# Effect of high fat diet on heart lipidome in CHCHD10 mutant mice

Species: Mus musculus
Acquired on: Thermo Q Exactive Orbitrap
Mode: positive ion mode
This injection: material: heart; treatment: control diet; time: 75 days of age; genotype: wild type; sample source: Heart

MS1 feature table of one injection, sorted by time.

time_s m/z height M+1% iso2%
120 291.069 5.3e6 12 -
120 269.087 4.8e6 11 -
120 523.047 2.8e6 10 23
120 251.036 2.7e6 - -
120 262.164 1.8e6 14 -
120 501.065 1.7e6 - -
120 811.031 1.2e6 - -
120 454.039 9.9e5 - -
120 773.075 9.4e5 - -
120 626.079 9.3e5 - -
120 376.050 9.2e5 - -
120 545.075 9.1e5 - -
120 848.986 9.1e5 23 -
120 827.005 8.3e5 - -
120 789.049 8.3e5 29 -
120 457.301 8.1e5 33 -
120 701.991 7.7e5 40 53
120 282.048 7.6e5 - -
120 512.024 7.6e5 - -
120 416.002 6.7e5 - -
120 507.120 6.7e5 - -
120 254.069 6.4e5 - -
120 415.156 6.0e5 - -
120 682.086 5.6e5 - -
120 864.961 5.3e5 - -
120 470.014 4.8e5 - -
120 273.018 4.8e5 - -
120 692.072 4.5e5 - -
120 644.130 4.4e5 - -
120 264.142 4.3e5 - -
120 322.054 4.3e5 - -
120 284.098 4.3e5 - -
120 664.035 4.3e5 - -
120 525.285 4.1e5 - -
120 438.066 3.9e5 - -
120 559.150 3.9e5 - -
120 522.119 3.7e5 - -
120 795.105 3.7e5 - -
120 578.973 3.4e5 - -
120 666.112 3.4e5 - -
120 253.032 3.4e5 - -
120 746.002 3.4e5 - -
120 313.051 3.3e5 - -
120 480.123 3.2e5 - -
120 914.063 3.2e5 - -
120 717.365 3.1e5 - -
122 400.157 4.0e6 17 2
122 276.180 2.4e6 13 -
122 575.123 1.8e6 25 6
122 629.313 6.4e5 21 -
122 315.142 4.8e5 - -
122 537.168 4.4e5 - -
122 673.339 4.0e5 - -
123 268.103 3.8e6 12 -
123 564.358 8.8e5 25 -
123 541.261 8.6e5 30 -
123 585.287 7.7e5 - -
123 608.384 6.0e5 37 -
123 332.096 3.8e5 - -
123 652.410 3.7e5 39 -
124 476.306 1.5e6 23 -
124 409.182 1.3e6 23 -
124 453.209 1.2e6 21 -
124 520.332 1.1e6 26 -
124 497.235 9.7e5 26 -
125 365.156 1.7e6 15 4
125 432.280 1.4e6 22 -
125 321.130 1.3e6 11 -
125 388.253 1.2e6 19 -
125 344.227 1.2e6 17 -
125 443.081 7.6e5 23 -
125 300.201 5.9e5 - -
125 302.195 4.8e5 - -
125 371.227 3.8e5 - -
126 277.104 8.5e5 - -
126 260.185 4.7e5 14 -
126 283.174 3.2e5 - -
127 298.096 6.5e5 13 6
127 258.073 5.3e5 10 9
129 361.138 3.1e5 18 18
130 317.092 4.7e5 - -
131 359.103 2.2e6 13 9
133 330.227 5.6e5 18 -
133 286.201 3.7e5 17 -
135 310.201 1.1e6 17 -
135 331.204 4.3e5 17 -
138 288.216 3.8e5 13 -
138 615.403 3.5e5 36 -
141 345.130 5.5e5 15 -
151 399.144 7.0e5 11 -
153 358.258 3.1e6 20 3
154 314.232 6.9e5 21 -
155 282.146 2.3e6 14 7
156 266.172 5.7e5 15 -
158 287.215 2.0e6 17 5
161 316.248 7.2e5 18 -
167 384.274 1.8e6 25 3
167 478.197 3.8e5 32 -
176 266.151 1.7e6 14 7
177 273.253 5.6e5 18 -
181 388.305 4.0e5 24 2
185 509.335 4.7e5 33 6
186 453.368 1.3e6 30 4
193 583.254 7.1e5 35 -
194 416.257 4.9e6 35 5
194 342.263 1.3e6 24 -
198 449.347 3.7e6 32 -
198 329.004 1.9e6 15 27
198 327.007 1.6e6 - -
198 414.214 6.2e5 - -
198 505.410 4.8e5 - -
198 751.510 3.7e5 - -
199 768.536 1.1e6 - -
200 394.268 6.3e5 - -
200 477.415 5.7e5 - -
200 491.394 3.1e5 - -
204 412.305 3.7e6 28 4
208 344.279 4.2e6 21 2
212 583.254 2.0e6 38 9
214 343.295 4.6e5 24 -
216 409.342 5.0e5 30 5
217 437.373 3.4e5 34 -
222 288.253 1.2e6 19 -
223 256.227 3.3e5 18 -
226 425.148 4.3e5 22 8
227 387.192 1.7e6 22 3
227 432.250 1.1e6 21 3
236 370.295 4.2e6 22 3
238 304.299 4.1e5 26 -
242 423.357 3.1e6 31 5
242 445.339 4.9e5 27 -
242 429.266 4.2e5 - -
246 368.279 6.1e5 23 -
250 392.253 1.4e6 24 3
250 493.374 1.1e6 31 6
252 396.310 1.4e6 25 3
257 645.303 3.2e5 41 10
258 385.273 5.8e5 25 3
258 583.254 5.2e5 38 8
260 570.282 3.4e6 32 6
260 592.264 4.6e5 33 7
261 566.323 1.0e6 34 6
263 478.321 1.7e6 38 7
265 370.294 3.0e6 21 3
265 492.307 3.6e5 33 -
266 542.323 8.6e5 31 8
269 621.302 6.6e6 31 7
269 440.336 3.9e6 28 2
269 643.284 3.3e6 31 7
269 603.292 2.4e6 32 7
269 638.328 1.3e6 38 8
269 464.336 8.2e5 34 -
269 659.254 8.1e5 32 15
269 665.266 7.8e5 36 8
270 280.263 6.9e5 23 -
270 298.273 4.6e5 20 -
271 538.493 1.1e6 33 7
271 524.478 6.0e5 38 7
271 481.410 3.2e5 32 -
271 546.281 3.2e5 29 -
272 459.354 2.0e6 28 5
272 482.430 7.7e5 34 4
272 475.329 6.6e5 36 7
272 420.346 4.2e5 28 -
273 524.276 3.4e5 24 -
276 337.273 1.5e6 22 -
276 597.302 7.8e5 35 7
276 619.284 5.2e5 30 -
280 490.352 4.0e5 30 6
283 468.308 1.8e6 24 4
287 518.323 5.5e6 27 6
287 288.253 2.5e6 17 1
287 310.235 6.9e5 16 -
289 396.310 2.7e6 25 3
298 565.269 8.9e5 33 -
298 466.352 7.1e5 24 -
298 371.326 5.0e5 - -
298 531.268 4.3e5 - -
299 337.273 2.4e6 26 -
299 418.342 7.7e5 - -
299 472.341 7.3e5 39 -
299 509.286 6.2e5 - -
300 490.290 6.0e5 - -
301 495.326 2.1e6 - -
301 550.328 2.1e6 50 -
301 675.299 8.6e5 - -
303 1173.624 2.3e6 52 34
303 873.984 1.2e6 131 -
303 1035.637 1.0e6 71 -
303 587.312 9.9e5 - -
303 658.308 9.2e5 - -
303 670.261 6.1e5 - -
303 704.261 3.9e5 - -
304 1162.627 1.2e6 - -
304 983.666 8.9e5 - -
304 422.325 8.1e5 - -
304 1163.131 8.0e5 - -
304 1061.653 7.9e5 - -
304 688.295 6.6e5 - -
305 652.292 1.3e6 52 -
